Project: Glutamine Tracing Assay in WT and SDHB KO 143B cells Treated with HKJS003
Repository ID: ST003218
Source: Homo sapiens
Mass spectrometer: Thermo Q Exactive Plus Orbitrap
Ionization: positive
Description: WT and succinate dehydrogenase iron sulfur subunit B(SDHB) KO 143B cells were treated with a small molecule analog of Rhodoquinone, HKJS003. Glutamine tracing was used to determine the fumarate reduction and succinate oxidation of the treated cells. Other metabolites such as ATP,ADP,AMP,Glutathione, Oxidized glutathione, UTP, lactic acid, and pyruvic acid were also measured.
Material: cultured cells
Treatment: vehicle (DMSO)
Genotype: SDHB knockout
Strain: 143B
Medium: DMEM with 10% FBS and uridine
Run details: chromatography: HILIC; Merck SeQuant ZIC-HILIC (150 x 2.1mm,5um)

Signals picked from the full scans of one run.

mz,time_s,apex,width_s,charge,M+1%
122.079,402,1.8e5,11,-,-
131.118,402,9.9e4,78,-,-
279.093,402,8.9e4,35,-,-
308.091,402,4.4e4,9,-,-
180.102,402,3.9e4,12,-,-
116.076,404,4.4e5,16,-,-
157.134,404,2.5e5,66,-,-
116.081,404,1.6e5,13,-,-
166.049,404,1.5e5,17,-,-
363.090,404,1.1e5,20,-,-
116.060,404,9.8e4,13,-,-
125.082,404,7.5e4,86,-,-
120.102,404,7.0e4,62,-,-
101.116,404,6.4e4,9,-,-
94.046,404,4.5e4,14,-,-
115.123,405,4.0e5,68,-,-
160.035,405,3.6e5,16,-,-
165.052,405,2.2e5,13,-,-
122.091,405,1.4e5,14,-,-
122.075,405,9.6e4,11,-,-
161.104,405,8.0e4,10,-,-
116.056,405,6.7e4,13,-,-
403.230,405,6.0e4,10,-,-
83.086,405,5.1e4,10,-,-
220.093,405,4.8e4,6,-,-
163.111,407,3.5e5,14,-,-
327.158,407,1.5e5,17,-,-
143.069,407,1.4e5,13,-,-
105.045,407,8.6e4,14,-,-
169.134,407,7.0e4,23,-,-
154.027,407,5.9e4,10,-,-
566.147,407,4.5e4,10,-,-
138.053,408,3.3e5,16,-,-
203.139,408,2.9e5,11,-,-
182.072,408,1.9e5,9,-,-
182.092,408,1.2e5,20,-,-
227.079,408,9.9e4,13,-,-
147.169,408,9.7e4,68,-,-
220.037,408,8.9e4,14,-,-
160.107,408,7.4e4,17,-,-
213.094,408,7.1e4,33,-,-
140.107,408,7.1e4,75,-,-
445.165,408,6.4e4,48,-,-
141.102,408,5.5e4,120,-,-
235.081,410,2.3e5,27,-,-
124.089,410,1.9e5,13,-,-
144.066,410,1.4e5,17,-,-
203.223,410,1.2e5,75,-,-
191.130,410,7.2e4,23,-,-
106.065,410,6.7e4,14,-,-
245.150,410,5.4e4,17,-,-
332.175,410,5.0e4,20,-,-
73.076,411,1.5e5,14,-,-
371.240,411,1.0e5,11,-,-
107.049,411,1.0e5,16,-,-
160.076,411,1.0e5,20,-,-
107.967,411,9.1e4,17,-,-
96.069,411,6.8e4,13,-,-
319.054,411,5.9e4,12,-,-
388.254,411,5.7e4,10,-,-
146.154,411,5.7e4,45,-,-
87.056,411,4.1e4,39,-,-
118.066,412,4.9e5,17,-,-
204.063,412,4.5e5,14,1,11
211.105,412,3.9e5,14,-,-
121.065,412,2.4e5,19,-,-
84.081,412,2.2e5,64,-,-
137.060,412,1.4e5,19,-,-
192.074,412,1.2e5,24,-,-
109.076,412,1.1e5,27,-,-
236.073,412,1.1e5,36,-,-
103.055,412,8.8e4,20,-,-
171.090,412,8.2e4,12,-,-
122.099,412,7.5e4,7,-,-
500.188,412,5.2e4,11,-,-
183.079,414,2.3e5,16,-,-
223.108,414,1.8e5,14,-,-
120.053,414,1.7e5,17,-,-
160.097,414,1.7e5,13,-,-
164.071,414,1.5e5,14,-,-
92.058,414,1.5e5,9,-,-
437.133,414,1.3e5,20,-,-
126.103,414,1.1e5,20,-,-
206.081,414,1.1e5,17,-,-
126.092,414,9.9e4,17,-,-
109.065,414,8.6e4,11,-,-
124.076,414,6.7e4,48,-,-
260.059,414,5.9e4,13,-,-
614.484,414,5.1e4,58,-,-
241.155,415,4.3e5,16,1,18
182.090,415,1.9e5,16,-,-
132.081,415,1.3e5,16,-,-
286.104,415,1.0e5,14,-,-
267.072,415,8.4e4,20,-,-
632.157,415,7.7e4,16,-,-
172.170,415,6.7e4,52,-,-
220.925,415,6.5e4,16,-,-
261.121,415,5.2e4,23,-,-
163.054,417,2.5e5,46,-,-
252.049,417,1.2e5,23,-,-
170.095,417,9.8e4,19,-,-
89.072,417,7.3e4,133,-,-
333.300,417,5.4e4,46,-,-
210.113,417,5.0e4,48,-,-
324.217,417,5.0e4,14,-,-
273.090,417,5.0e4,10,-,-
247.106,417,3.9e4,12,-,-
105.070,417,3.9e4,19,-,-
213.149,417,3.4e4,29,-,-
380.337,417,3.3e4,10,-,-
95.061,418,3.7e5,35,-,-
429.101,418,2.3e5,14,-,-
242.019,418,1.9e5,23,-,-
143.082,418,1.1e5,26,-,-
306.159,418,7.4e4,12,-,-
118.090,418,7.2e4,7,-,-
399.250,418,6.7e4,36,-,-
118.091,418,6.5e4,42,-,-
115.051,418,6.1e4,10,-,-
163.133,418,5.8e4,20,-,-
407.107,418,5.5e4,7,-,-
133.061,418,4.9e4,9,-,-
337.144,418,3.9e4,14,-,-
122.081,420,4.3e5,16,-,-
146.081,420,3.0e5,20,-,-
307.065,420,7.5e4,16,-,-
151.035,420,5.2e4,26,-,-
221.074,420,4.9e4,49,-,-
368.425,420,4.8e4,17,-,-
103.087,420,4.7e4,48,-,-
261.144,420,4.3e4,7,-,-
186.149,420,4.3e4,53,-,-
420.332,420,4.2e4,36,-,-
150.055,420,2.8e4,20,-,-
198.007,421,7.8e4,25,-,-
230.114,421,7.4e4,17,-,-
166.065,421,4.9e4,29,-,-
255.196,421,4.2e4,43,-,-
285.070,421,4.0e4,7,-,-
284.036,421,3.3e4,6,-,-
150.128,421,3.2e4,12,-,-
285.083,421,2.8e4,9,-,-
174.113,421,2.7e4,10,-,-
248.027,422,2.1e5,12,-,-
110.060,422,1.6e5,33,-,-
112.113,422,1.3e5,98,-,-
343.234,422,8.8e4,17,-,-
560.471,422,7.0e4,32,-,-
264.001,422,6.4e4,9,-,-
172.035,422,6.3e4,12,-,-
224.059,422,5.7e4,14,-,-
225.124,422,4.0e4,23,-,-
332.009,422,3.9e4,6,-,-
339.265,422,3.7e4,25,-,-
159.100,422,3.6e4,26,-,-
229.155,424,3.3e5,14,-,-
156.991,424,2.4e5,17,-,-
139.018,424,1.4e5,92,-,-
82.066,424,8.7e4,17,-,-
130.164,424,5.0e4,10,-,-
122.007,424,4.6e4,12,-,-
154.123,424,4.1e4,39,-,-
361.198,424,4.1e4,17,-,-
154.098,424,3.7e4,20,-,-
153.041,424,3.7e4,10,-,-
276.144,424,2.8e4,6,-,-
263.081,424,2.2e4,9,-,-
225.131,425,2.0e5,89,-,-
125.038,425,1.0e5,29,-,-
161.092,425,4.9e4,17,-,-
78.956,425,4.6e4,14,-,-
120.091,425,4.5e4,38,-,-
169.097,425,4.4e4,17,-,-
198.017,425,4.1e4,22,-,-
209.154,425,4.0e4,45,-,-
658.510,425,3.5e4,17,-,-
424.363,425,3.3e4,10,-,-
183.161,425,3.3e4,23,-,-
686.201,425,3.1e4,17,-,-
129.139,427,1.9e5,91,-,-
199.015,427,1.2e5,35,-,-
162.104,427,1.1e5,14,-,-
168.946,427,4.6e4,10,-,-
685.204,427,4.2e4,56,-,-
72.045,427,3.6e4,14,-,-
220.133,427,3.5e4,45,-,-
436.342,427,3.4e4,23,-,-
113.091,427,3.3e4,17,-,-
131.156,427,3.2e4,10,-,-
160.902,427,2.5e4,7,-,-
164.067,428,3.4e5,92,1,13
144.928,428,2.1e5,12,-,-
157.989,428,1.8e5,81,-,-
208.133,428,5.6e4,22,-,-
162.098,428,5.6e4,4,-,-
83.086,428,5.0e4,48,-,-
417.209,428,4.5e4,9,-,-
355.118,428,3.4e4,6,-,-
146.093,430,9.6e4,14,-,-
105.045,430,8.7e4,10,-,-
